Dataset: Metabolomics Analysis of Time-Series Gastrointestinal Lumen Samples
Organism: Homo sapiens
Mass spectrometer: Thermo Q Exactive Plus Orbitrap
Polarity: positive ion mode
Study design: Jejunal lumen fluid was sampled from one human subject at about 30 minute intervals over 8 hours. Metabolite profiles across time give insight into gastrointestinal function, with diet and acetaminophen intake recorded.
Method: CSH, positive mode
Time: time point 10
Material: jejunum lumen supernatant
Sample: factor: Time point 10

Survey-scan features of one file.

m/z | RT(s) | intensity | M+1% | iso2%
696.6526 | 422 | 3.2e5 | 51 | -
685.5016 | 422 | 2.2e5 | - | -
449.3395 | 422 | 2.0e5 | 33 | -
1212.0384 | 422 | 1.9e5 | - | -
139.1235 | 423 | 7.2e5 | - | -
1238.0538 | 423 | 4.4e5 | 67 | 37
682.6370 | 423 | 3.0e5 | 40 | -
1243.0848 | 423 | 1.9e5 | 73 | -
642.5960 | 423 | 1.4e5 | - | -
596.5999 | 424 | 2.9e5 | - | -
1034.8121 | 424 | 1.6e5 | - | -
661.5080 | 424 | 2.9e5 | - | -
438.3503 | 424 | 2.9e5 | - | -
341.3177 | 424 | 2.0e5 | - | -
450.3596 | 424 | 2.0e5 | - | -
663.4564 | 424 | 1.9e5 | - | -
196.1808 | 424 | 1.8e5 | - | -
622.5782 | 424 | 1.6e5 | - | -
422.3283 | 424 | 1.5e5 | - | -
198.1968 | 424 | 1.5e5 | - | -
214.0367 | 424 | 4.1e5 | - | -
343.3333 | 424 | 2.7e5 | - | -
350.2555 | 424 | 2.3e5 | - | -
214.1095 | 425 | 3.2e5 | - | -
621.5474 | 425 | 7.2e5 | - | -
159.6406 | 425 | 4.4e5 | - | -
652.5902 | 425 | 3.9e5 | 42 | -
680.6233 | 425 | 3.6e5 | 49 | -
701.4886 | 425 | 3.5e5 | 39 | 47
779.5049 | 425 | 3.4e5 | 41 | -
593.6202 | 425 | 3.0e5 | - | -
160.8794 | 425 | 3.0e5 | - | -
159.6448 | 425 | 2.9e5 | - | -
465.3788 | 425 | 2.8e5 | - | -
847.4933 | 425 | 2.6e5 | 53 | -
1033.8090 | 425 | 2.5e5 | - | -
159.8915 | 425 | 2.2e5 | - | -
160.8835 | 425 | 1.9e5 | - | -
915.4808 | 425 | 1.7e5 | - | -
166.6485 | 425 | 1.6e5 | - | -
159.8954 | 425 | 1.5e5 | - | -
905.4509 | 425 | 1.5e5 | - | -
265.2537 | 425 | 1.4e5 | - | -
773.4881 | 425 | 1.4e5 | - | -
214.0680 | 426 | 2.1e5 | - | -
665.5858 | 426 | 7.1e5 | - | -
679.6013 | 426 | 2.8e5 | - | -
570.5446 | 426 | 2.2e5 | - | -
214.1165 | 426 | 1.5e5 | - | -
180.1602 | 426 | 1.4e5 | - | -
399.3961 | 427 | 1.4e5 | - | -
283.2646 | 427 | 3.1e5 | - | -
565.5888 | 428 | 6.7e5 | 47 | -
385.3806 | 428 | 1.6e5 | - | -
214.0327 | 428 | 7.3e5 | - | -
236.1686 | 428 | 3.7e5 | - | -
274.2753 | 428 | 3.5e5 | - | -
411.4002 | 428 | 3.5e5 | 37 | -
428.4268 | 428 | 3.0e5 | - | -
294.2440 | 428 | 1.8e5 | - | -
397.3804 | 428 | 1.7e5 | - | -
366.3748 | 428 | 1.7e5 | - | -
297.2632 | 428 | 1.6e5 | - | -
298.2753 | 429 | 2.0e5 | - | -
422.3281 | 429 | 1.7e5 | - | -
214.1210 | 429 | 1.4e5 | - | -
214.0371 | 429 | 3.9e5 | - | -
383.3648 | 429 | 2.2e5 | - | -
198.1785 | 429 | 2.2e5 | - | -
281.2683 | 429 | 1.9e5 | - | -
304.1784 | 429 | 1.9e5 | - | -
494.4131 | 429 | 2.5e5 | - | -
354.8962 | 429 | 1.5e5 | - | -
214.0645 | 430 | 1.9e5 | - | -
463.4501 | 430 | 5.5e5 | - | -
656.5847 | 430 | 1.9e5 | - | -
315.2113 | 430 | 1.7e5 | - | -
278.8945 | 430 | 1.5e5 | - | -
628.5540 | 432 | 2.9e5 | 52 | -
464.4533 | 432 | 1.6e5 | - | -
422.8836 | 432 | 1.4e5 | - | -
927.7289 | 432 | 1.4e5 | - | -
214.1130 | 432 | 2.0e5 | - | -
214.1509 | 433 | 4.8e5 | - | -
633.5096 | 433 | 2.8e5 | 47 | -
599.5032 | 433 | 1.7e5 | 22 | -
142.0044 | 434 | 3.4e5 | - | -
196.1809 | 434 | 1.6e5 | - | -
196.1599 | 435 | 1.7e5 | - | -
836.6626 | 435 | 3.9e5 | 51 | 13
237.0771 | 435 | 1.6e5 | - | -
698.2579 | 436 | 1.7e5 | - | -
699.2582 | 436 | 1.4e5 | 65 | -
142.0043 | 437 | 3.3e5 | - | -
424.8984 | 437 | 2.0e5 | - | -
214.9577 | 437 | 1.9e5 | - | -
213.2286 | 437 | 1.6e5 | - | -
869.6913 | 437 | 1.6e5 | - | -
214.0363 | 437 | 5.4e5 | - | -
214.0299 | 438 | 4.0e5 | - | -
